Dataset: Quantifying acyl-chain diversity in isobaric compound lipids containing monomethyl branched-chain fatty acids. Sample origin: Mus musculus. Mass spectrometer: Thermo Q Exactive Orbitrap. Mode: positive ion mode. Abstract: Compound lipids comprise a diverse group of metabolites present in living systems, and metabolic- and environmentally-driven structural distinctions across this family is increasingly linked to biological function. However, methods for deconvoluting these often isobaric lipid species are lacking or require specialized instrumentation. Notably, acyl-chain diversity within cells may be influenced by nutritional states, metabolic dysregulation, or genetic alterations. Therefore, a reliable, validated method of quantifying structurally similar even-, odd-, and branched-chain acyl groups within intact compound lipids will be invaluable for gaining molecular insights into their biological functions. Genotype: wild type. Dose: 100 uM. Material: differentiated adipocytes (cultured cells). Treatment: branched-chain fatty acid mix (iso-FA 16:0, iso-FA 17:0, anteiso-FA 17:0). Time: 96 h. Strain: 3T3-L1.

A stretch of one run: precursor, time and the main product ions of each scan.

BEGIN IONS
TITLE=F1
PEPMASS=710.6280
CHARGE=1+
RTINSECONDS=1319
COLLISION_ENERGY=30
57.070 56
60.081 13
74.096 999
102.128 10
END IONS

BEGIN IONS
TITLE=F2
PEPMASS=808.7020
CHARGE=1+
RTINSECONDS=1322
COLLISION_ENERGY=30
57.070 394
58.074 325
59.071 280
60.081 431
69.070 482
72.082 335
81.070 861
83.085 484
95.085 999
97.101 458
102.127 460
109.101 398
118.943 306
120.850 323
126.168 336
191.774 349
302.852 341
369.899 411
521.457 654
590.330 395
711.257 401
715.248 483
END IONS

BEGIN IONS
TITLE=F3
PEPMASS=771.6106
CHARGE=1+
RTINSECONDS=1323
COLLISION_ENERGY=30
63.887 203
81.070 272
87.033 250
92.010 296
108.944 239
109.101 331
153.940 232
489.348 274
515.365 299
771.602 999
END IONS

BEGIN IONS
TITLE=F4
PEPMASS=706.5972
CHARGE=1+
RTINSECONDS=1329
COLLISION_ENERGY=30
57.070 388
69.070 731
71.049 656
71.086 508
81.070 686
95.086 929
97.102 376
107.086 403
121.101 714
184.071 350
202.807 415
203.179 346
316.743 353
409.331 999
435.347 497
530.338 440
675.398 420
END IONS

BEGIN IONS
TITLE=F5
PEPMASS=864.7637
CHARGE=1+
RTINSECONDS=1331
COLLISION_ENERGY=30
74.096 901
102.127 999
154.861 545
251.247 537
268.047 619
271.907 527
279.127 507
316.208 658
519.596 632
607.365 592
627.664 598
747.660 613
END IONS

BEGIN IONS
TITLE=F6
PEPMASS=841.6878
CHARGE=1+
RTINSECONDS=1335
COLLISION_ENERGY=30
88.112 426
92.012 880
184.074 462
211.143 320
434.262 344
841.683 999
END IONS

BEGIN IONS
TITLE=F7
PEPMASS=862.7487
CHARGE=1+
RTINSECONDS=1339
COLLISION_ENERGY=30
61.910 528
67.054 679
69.070 734
81.070 973
83.085 999
107.085 699
212.841 639
225.074 623
325.167 704
386.013 745
397.822 697
414.772 649
END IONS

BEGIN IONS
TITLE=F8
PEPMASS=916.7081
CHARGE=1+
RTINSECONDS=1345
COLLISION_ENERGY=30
67.054 847
69.070 272
79.054 367
80.895 326
81.070 309
92.011 315
95.085 646
97.101 595
98.072 287
109.101 999
120.851 298
158.111 296
190.152 320
226.885 310
232.033 381
292.950 331
377.901 316
467.372 416
513.135 364
647.949 369
649.155 364
880.952 455
END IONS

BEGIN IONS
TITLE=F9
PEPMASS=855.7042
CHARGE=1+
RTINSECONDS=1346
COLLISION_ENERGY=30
184.073 397
335.221 162
459.036 142
531.165 178
684.629 171
855.700 999
END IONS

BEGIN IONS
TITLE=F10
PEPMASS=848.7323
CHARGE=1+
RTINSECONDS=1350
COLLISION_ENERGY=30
67.054 292
69.070 336
81.070 603
83.085 375
92.010 436
95.085 999
97.101 356
109.101 522
121.101 536
123.117 363
135.116 429
164.175 312
436.656 322
496.845 338
535.473 471
563.492 643
577.477 653
835.461 348
END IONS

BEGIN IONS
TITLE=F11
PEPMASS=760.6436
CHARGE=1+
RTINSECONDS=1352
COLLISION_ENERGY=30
67.054 695
67.944 412
69.070 412
81.070 744
92.010 553
93.069 480
95.085 982
97.101 395
109.101 742
111.079 347
121.101 642
135.116 999
143.889 404
153.167 373
184.074 610
195.900 433
311.256 415
463.376 532
489.391 967
491.407 498
500.699 364
573.490 660
END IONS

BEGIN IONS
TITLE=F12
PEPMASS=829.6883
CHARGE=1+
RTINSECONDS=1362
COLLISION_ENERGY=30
69.070 478
71.085 529
81.070 854
83.085 584
84.864 451
95.085 937
109.101 976
135.117 642
173.847 485
184.073 916
302.331 574
575.501 655
829.682 999
END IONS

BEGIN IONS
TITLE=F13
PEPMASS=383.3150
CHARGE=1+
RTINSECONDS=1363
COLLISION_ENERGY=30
57.070 725
61.993 253
71.049 428
71.085 423
85.101 468
89.065 299
95.085 493
98.075 304
99.885 247
160.100 278
271.153 342
281.203 295
346.303 299
353.993 338
383.319 999
END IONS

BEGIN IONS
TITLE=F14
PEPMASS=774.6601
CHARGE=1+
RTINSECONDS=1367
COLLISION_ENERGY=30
67.054 884
69.070 712
81.070 999
83.085 852
92.009 944
95.085 980
97.101 500
109.101 906
116.848 516
121.101 697
135.116 978
184.073 644
254.883 556
272.189 657
282.816 554
403.241 514
429.764 538
503.405 735
505.424 911
505.720 591
531.441 739
636.785 532
END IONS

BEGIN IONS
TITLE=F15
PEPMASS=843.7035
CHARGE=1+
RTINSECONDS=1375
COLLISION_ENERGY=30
83.085 144
91.911 92
92.008 162
92.012 129
95.085 148
97.101 117
104.979 90
121.101 127
184.073 341
187.855 100
295.224 149
344.283 126
571.471 146
580.412 134
587.462 288
679.594 122
696.804 130
843.699 999
END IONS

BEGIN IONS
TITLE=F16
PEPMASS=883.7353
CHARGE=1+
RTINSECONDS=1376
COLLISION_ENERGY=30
69.070 489
82.879 435
88.112 999
92.008 484
128.084 469
550.317 514
709.316 586
842.971 565
END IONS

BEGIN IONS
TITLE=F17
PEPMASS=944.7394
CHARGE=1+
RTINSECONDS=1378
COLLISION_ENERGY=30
67.054 594
92.011 365
109.101 999
169.967 486
231.218 362
262.959 439
467.366 522
482.129 425
END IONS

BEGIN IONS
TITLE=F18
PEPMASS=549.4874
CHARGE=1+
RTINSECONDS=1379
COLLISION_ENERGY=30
55.054 197
57.070 688
67.054 403
69.070 459
71.085 605
81.070 744
83.085 572
85.101 360
92.008 285
93.036 115
93.070 127
95.085 852
97.101 419
102.127 220
109.101 377
111.117 156
121.101 362
123.116 253
135.116 254
137.132 150
239.236 122
549.483 999
END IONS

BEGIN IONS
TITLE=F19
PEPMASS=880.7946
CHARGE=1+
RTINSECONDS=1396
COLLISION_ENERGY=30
67.054 510
69.070 422
81.070 651
83.085 687
95.085 936
97.101 999
109.101 715
121.101 518
549.487 574
563.502 518
575.503 624
696.959 381
875.354 470
END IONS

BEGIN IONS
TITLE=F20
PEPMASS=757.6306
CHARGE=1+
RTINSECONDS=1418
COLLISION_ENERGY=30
57.070 166
62.924 178
69.070 205
71.086 178
81.070 308
92.006 243
92.013 412
95.085 282
103.102 177
184.813 189
226.846 167
363.371 261
757.623 999
END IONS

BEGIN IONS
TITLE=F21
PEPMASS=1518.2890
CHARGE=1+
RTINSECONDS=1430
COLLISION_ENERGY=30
120.810 121
225.560 125
405.990 133
545.913 137
757.620 746
783.646 999
847.004 140
1084.679 155
1136.216 146
1181.892 150
1184.193 171
1316.177 161
1399.083 147
END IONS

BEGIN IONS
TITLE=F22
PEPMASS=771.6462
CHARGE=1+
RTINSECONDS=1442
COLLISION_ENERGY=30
57.070 193
67.977 208
95.085 321
97.101 233
174.032 209
235.913 183
251.059 221
338.901 191
365.022 201
515.407 265
771.638 999
END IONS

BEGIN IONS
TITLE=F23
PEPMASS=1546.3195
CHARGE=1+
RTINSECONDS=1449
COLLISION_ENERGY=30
120.170 76
136.008 74
161.632 86
177.883 87
195.269 81
327.193 96
338.646 93
344.848 99
521.450 144
694.051 105
704.238 96
739.876 101
771.641 583
797.661 999
1087.990 100
1499.781 124
END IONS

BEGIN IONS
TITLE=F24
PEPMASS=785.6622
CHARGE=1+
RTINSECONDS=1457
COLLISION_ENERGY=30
57.070 202
67.054 176
69.070 142
71.085 160
81.070 157
85.101 94
92.008 295
92.013 87
95.085 263
101.070 94
109.101 238
123.116 104
135.116 141
383.330 93
455.775 117
521.457 137
535.468 138
543.440 140
557.450 180
564.622 94
780.522 103
785.667 999
END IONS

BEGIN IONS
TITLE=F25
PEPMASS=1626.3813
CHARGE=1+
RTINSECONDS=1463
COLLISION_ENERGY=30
234.073 55
240.124 49
248.801 51
327.491 52
332.138 54
423.736 61
426.640 58
458.032 51
482.176 77
535.472 105
557.451 126
561.491 146
569.454 150
583.466 125
584.475 95
761.843 67
811.676 594
812.679 683
837.693 808
838.693 999
1156.956 79
1604.476 97
END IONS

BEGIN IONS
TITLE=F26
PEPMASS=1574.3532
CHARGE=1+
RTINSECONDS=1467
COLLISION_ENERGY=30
120.766 42
138.699 51
172.189 55
180.558 67
180.765 72
188.032 72
257.219 95
267.111 86
535.477 188
557.455 230
569.546 102
577.735 107
685.888 94
785.663 538
786.666 519
811.674 999
812.681 879
END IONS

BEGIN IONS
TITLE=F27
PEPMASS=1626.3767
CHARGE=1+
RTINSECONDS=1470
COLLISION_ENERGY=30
127.262 43
131.369 43
173.106 51
200.231 58
230.264 61
277.338 71
421.093 73
535.472 96
557.451 163
561.487 140
583.468 144
811.679 999
837.691 958
959.080 93
1166.624 98
END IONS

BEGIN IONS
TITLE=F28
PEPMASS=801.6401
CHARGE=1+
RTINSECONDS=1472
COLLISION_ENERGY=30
61.858 793
88.571 748
92.011 844
107.712 999
110.014 772
121.063 792
193.753 753
241.624 822
286.538 841
END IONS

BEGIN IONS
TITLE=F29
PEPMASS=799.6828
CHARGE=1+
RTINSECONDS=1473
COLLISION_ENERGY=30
56.898 213
57.070 283
69.070 291
95.085 316
110.098 227
207.880 292
279.734 276
799.673 999
END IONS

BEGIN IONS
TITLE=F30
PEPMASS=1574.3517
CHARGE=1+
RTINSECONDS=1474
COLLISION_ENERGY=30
119.836 67
125.088 78
145.332 80
145.469 92
145.848 85
155.267 81
162.644 87
198.460 118
215.109 84
223.837 102
573.037 141
785.662 716
786.667 440
811.670 999
812.679 815
1123.423 161
END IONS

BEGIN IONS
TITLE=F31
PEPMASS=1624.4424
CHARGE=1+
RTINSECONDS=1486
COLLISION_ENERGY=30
116.452 27
121.101 41
123.116 34
133.628 29
135.116 99
137.132 41
149.131 50
153.062 33
167.374 35
237.221 120
239.238 63
299.207 50
521.457 107
535.467 90
547.468 573
548.480 273
549.488 999
550.492 448
575.501 119
636.497 58
690.383 63
1133.977 70
END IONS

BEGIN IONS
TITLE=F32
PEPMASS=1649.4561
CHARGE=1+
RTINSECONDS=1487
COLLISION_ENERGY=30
121.101 167
124.100 90
135.116 124
137.793 109
209.928 147
224.100 132
283.598 144
305.031 143
367.216 204
417.583 181
547.468 803
549.483 763
575.504 999
694.063 209
818.431 234
END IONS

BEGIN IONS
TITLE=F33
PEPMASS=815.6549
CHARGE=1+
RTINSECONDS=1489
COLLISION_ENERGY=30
62.900 192
86.393 185
92.007 999
92.013 638
116.329 200
123.278 200
126.442 189
148.324 188
153.781 199
280.540 213
END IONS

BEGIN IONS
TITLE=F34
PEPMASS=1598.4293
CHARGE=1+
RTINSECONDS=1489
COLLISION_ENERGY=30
121.101 117
135.116 75
237.219 79
340.329 63
362.680 70
458.618 67
521.457 294
522.465 95
523.475 244
524.476 100
535.474 115
536.474 98
547.468 437
548.478 265
549.487 999
550.490 408
733.553 75
1261.368 97
1266.507 103
1274.645 83
1299.164 88
1560.522 88
END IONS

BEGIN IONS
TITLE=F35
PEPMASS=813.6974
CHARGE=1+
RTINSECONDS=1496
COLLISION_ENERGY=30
57.070 179
69.070 182
71.085 235
81.070 217
83.085 158
85.101 155
92.011 205
95.085 236
97.101 153
100.911 82
109.101 119
123.116 113
184.074 164
187.232 83
346.760 98
353.123 109
543.438 120
549.482 113
559.465 155
579.344 115
696.262 105
813.693 999
END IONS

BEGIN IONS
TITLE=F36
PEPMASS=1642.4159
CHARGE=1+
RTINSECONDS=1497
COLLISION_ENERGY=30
124.780 112
128.613 118
155.390 105
178.490 110
511.660 195
607.266 183
610.587 177
705.998 173
825.694 712
826.694 817
839.703 999
840.713 664
1069.749 260
1085.140 210
END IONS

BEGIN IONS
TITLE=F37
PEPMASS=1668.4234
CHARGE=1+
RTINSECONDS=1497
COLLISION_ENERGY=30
114.755 87
128.827 99
143.920 83
144.707 85
147.061 81
280.868 120
368.916 139
425.481 155
525.457 152
665.437 181
839.707 856
851.704 999
1649.244 203
END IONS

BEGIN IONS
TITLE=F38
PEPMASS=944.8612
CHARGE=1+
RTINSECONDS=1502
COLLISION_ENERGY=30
85.101 22
88.112 33
102.127 999
245.072 11
END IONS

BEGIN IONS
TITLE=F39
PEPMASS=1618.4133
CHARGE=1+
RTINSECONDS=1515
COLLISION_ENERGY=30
188.157 191
203.004 197
229.421 186
267.133 240
448.180 247
544.699 272
570.579 290
571.475 396
609.609 293
813.693 731
814.701 999
827.714 719
828.709 895
853.728 532
854.724 596
1280.323 310
END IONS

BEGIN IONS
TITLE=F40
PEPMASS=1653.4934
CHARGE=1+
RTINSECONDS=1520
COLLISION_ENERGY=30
271.367 165
331.212 181
549.488 999
550.488 336
561.492 189
563.498 487
575.497 222
576.509 251
577.517 378
578.520 212
652.287 170
1088.141 253
1090.219 200
END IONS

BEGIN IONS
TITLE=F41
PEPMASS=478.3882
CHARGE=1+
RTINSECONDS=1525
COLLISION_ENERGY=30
88.112 999
END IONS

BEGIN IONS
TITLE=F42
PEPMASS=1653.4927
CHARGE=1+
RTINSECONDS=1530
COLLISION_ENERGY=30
121.100 80
123.116 71
135.116 58
137.133 26
149.131 49
237.222 42
239.235 52
321.097 35
452.531 38
524.475 70
533.959 42
549.488 999
550.492 381
551.501 240
552.508 116
575.503 300
576.506 164
577.516 444
578.516 208
611.992 44
863.967 44
907.658 50
END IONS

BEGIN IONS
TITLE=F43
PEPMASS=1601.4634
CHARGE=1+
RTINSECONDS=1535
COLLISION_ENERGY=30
111.116 53
113.094 42
123.116 67
135.116 50
144.686 39
151.771 44
154.665 42
167.464 46
178.793 50
182.662 52
219.208 49
239.236 151
523.472 563
524.480 212
537.483 123
538.494 108
549.486 999
550.490 365
551.500 769
552.506 306
655.648 93
1086.084 95
END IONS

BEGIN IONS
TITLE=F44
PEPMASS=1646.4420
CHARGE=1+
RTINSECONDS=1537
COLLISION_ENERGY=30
115.348 65
189.211 88
205.258 110
211.181 100
243.338 100
271.864 107
354.268 116
354.742 130
516.391 126
571.471 288
695.251 184
751.984 135
827.710 808
841.722 824
867.740 999
END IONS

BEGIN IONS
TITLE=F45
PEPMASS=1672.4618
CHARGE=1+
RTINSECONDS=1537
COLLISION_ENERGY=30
133.840 80
139.849 66
145.203 67
157.073 79
157.939 72
299.198 118
308.889 107
324.645 96
360.550 120
368.305 108
404.328 121
478.632 113
487.238 114
561.143 130
571.471 160
572.489 130
694.720 142
827.711 493
828.711 464
841.724 150
867.738 999
868.748 819
END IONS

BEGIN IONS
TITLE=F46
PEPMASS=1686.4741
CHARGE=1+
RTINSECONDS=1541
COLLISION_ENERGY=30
117.117 35
150.121 30
215.240 42
217.500 39
320.263 49
443.950 52
449.416 48
563.505 93
585.483 165
598.485 58
613.516 75
669.675 49
841.722 762
842.729 453
867.738 999
868.743 950
1246.380 73
END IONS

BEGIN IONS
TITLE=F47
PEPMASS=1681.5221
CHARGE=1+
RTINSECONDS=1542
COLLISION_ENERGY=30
121.101 130
135.116 247
163.146 135
200.291 152
209.840 151
218.016 140
229.192 162
239.260 148
259.304 171
264.421 183
388.768 180
508.426 208
549.491 398
550.493 298
563.502 999
564.511 687
565.518 413
575.506 753
591.535 607
592.545 316
958.422 233
1002.462 233
END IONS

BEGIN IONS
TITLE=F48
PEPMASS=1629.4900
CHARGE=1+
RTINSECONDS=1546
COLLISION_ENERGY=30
123.326 152
175.009 181
224.702 239
260.755 258
264.167 261
325.914 250
338.528 214
341.095 233
495.438 281
537.487 999
538.492 330
549.486 606
550.484 363
551.501 342
552.498 298
563.503 873
564.506 425
565.519 755
566.527 474
696.245 286
696.746 329
922.264 408
END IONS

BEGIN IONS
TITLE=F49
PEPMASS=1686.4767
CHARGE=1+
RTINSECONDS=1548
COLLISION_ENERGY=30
126.240 22
135.863 24
166.185 24
315.087 32
549.485 38
563.508 75
565.513 48
571.466 42
585.483 103
611.497 51
682.631 40
692.601 43
841.721 591
867.738 999
END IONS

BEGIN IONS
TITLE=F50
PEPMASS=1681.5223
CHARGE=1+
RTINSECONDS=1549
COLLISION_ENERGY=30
121.101 121
239.236 140
335.506 177
549.486 170
563.502 999
564.507 252
577.517 529
589.516 204
1449.177 196
END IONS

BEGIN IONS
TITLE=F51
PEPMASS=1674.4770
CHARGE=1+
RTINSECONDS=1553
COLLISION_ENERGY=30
121.206 55
129.613 59
135.403 67
138.934 60
174.243 82
223.842 82
378.287 96
412.411 107
558.743 117
563.498 180
585.489 232
586.480 130
599.495 119
692.463 121
841.722 980
842.722 823
855.739 999
856.741 843
1089.126 150
1379.903 148
END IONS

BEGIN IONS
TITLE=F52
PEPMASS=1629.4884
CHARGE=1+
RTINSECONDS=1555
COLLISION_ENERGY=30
143.172 67
147.782 65
170.180 83
173.769 73
173.783 90
187.612 84
239.235 86
252.981 100
271.762 88
281.594 97
501.251 137
537.487 999
538.489 386
549.485 150
551.501 555
552.509 291
563.502 645
564.506 291
565.524 176
577.524 192
1009.054 130
1059.248 132
END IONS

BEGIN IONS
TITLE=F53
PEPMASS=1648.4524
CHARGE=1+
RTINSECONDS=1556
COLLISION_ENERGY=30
151.345 57
155.621 67
189.824 75
214.902 95
223.551 81
246.899 93
299.944 86
371.395 92
482.503 118
505.064 89
563.514 123
585.482 138
815.705 545
829.727 349
841.722 626
855.737 999
937.989 121
1569.983 157
END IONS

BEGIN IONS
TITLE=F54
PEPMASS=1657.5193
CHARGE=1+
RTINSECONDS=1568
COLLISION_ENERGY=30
123.116 90
148.072 115
164.214 102
182.255 106
195.024 130
205.551 154
214.521 139
226.057 120
250.727 131
449.704 157
526.001 177
541.619 172
551.499 999
552.503 446
563.502 308
577.516 614
579.536 205
601.326 184
664.067 179
1036.901 260
END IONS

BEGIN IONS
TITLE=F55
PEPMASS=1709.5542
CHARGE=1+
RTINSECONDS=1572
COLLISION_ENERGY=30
127.851 45
131.150 55
139.206 56
159.869 57
251.989 87
269.306 92
425.670 105
534.394 104
551.502 341
552.515 95
577.514 999
578.518 559
603.533 260
604.537 183
1030.894 108
1288.864 113
1633.440 114
END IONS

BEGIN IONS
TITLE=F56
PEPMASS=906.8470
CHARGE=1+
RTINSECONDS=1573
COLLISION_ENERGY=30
74.096 999
88.112 10
END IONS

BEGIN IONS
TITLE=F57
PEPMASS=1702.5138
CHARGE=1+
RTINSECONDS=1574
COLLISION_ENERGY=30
120.495 100
148.898 113
233.150 135
409.441 161
498.338 164
578.524 179
599.503 442
694.060 207
772.561 223
855.727 895
856.740 905
869.757 999
870.765 581
1150.365 217
1212.690 204
END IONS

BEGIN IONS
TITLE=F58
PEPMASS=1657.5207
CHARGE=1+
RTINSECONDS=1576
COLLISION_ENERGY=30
123.116 48
135.353 41
141.043 39
175.255 46
217.638 50
219.994 55
239.236 115
244.729 57
260.481 59
280.497 56
368.252 53
384.285 59
551.500 999
552.506 502
577.515 544
578.525 277
1453.374 77
END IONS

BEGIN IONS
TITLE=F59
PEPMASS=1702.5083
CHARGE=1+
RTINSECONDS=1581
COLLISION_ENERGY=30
130.168 73
193.369 90
205.177 90
508.982 144
613.515 219
614.513 147
829.729 428
830.727 290
869.757 258
895.774 999
896.774 938
982.651 156
END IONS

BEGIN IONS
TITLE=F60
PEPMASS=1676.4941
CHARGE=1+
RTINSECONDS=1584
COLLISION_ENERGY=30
116.492 24
136.188 23
144.337 23
176.068 27
200.679 35
208.941 30
317.230 31
428.504 39
438.067 35
551.505 79
558.533 43
573.484 82
577.524 55
599.506 85
613.524 75
829.721 486
869.758 999
869.916 60
1085.929 52
END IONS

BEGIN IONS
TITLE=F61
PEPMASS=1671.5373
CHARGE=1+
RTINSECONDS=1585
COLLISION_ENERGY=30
131.314 84
131.805 88
155.178 95
200.695 104
205.283 105
214.243 116
239.235 152
259.607 120
271.996 107
357.133 135
551.499 999
565.519 464
577.518 553
591.535 531
864.339 172
1203.211 180
END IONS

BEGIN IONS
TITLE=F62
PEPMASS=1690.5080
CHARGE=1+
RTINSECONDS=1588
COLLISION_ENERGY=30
135.177 38
159.879 39
271.395 54
291.313 54
322.158 57
389.104 57
403.235 61
565.519 122
587.503 124
599.494 69
613.522 76
827.792 69
843.737 566
844.742 522
869.752 999
870.762 856
END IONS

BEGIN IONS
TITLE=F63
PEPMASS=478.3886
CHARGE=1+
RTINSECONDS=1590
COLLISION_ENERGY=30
88.112 999
END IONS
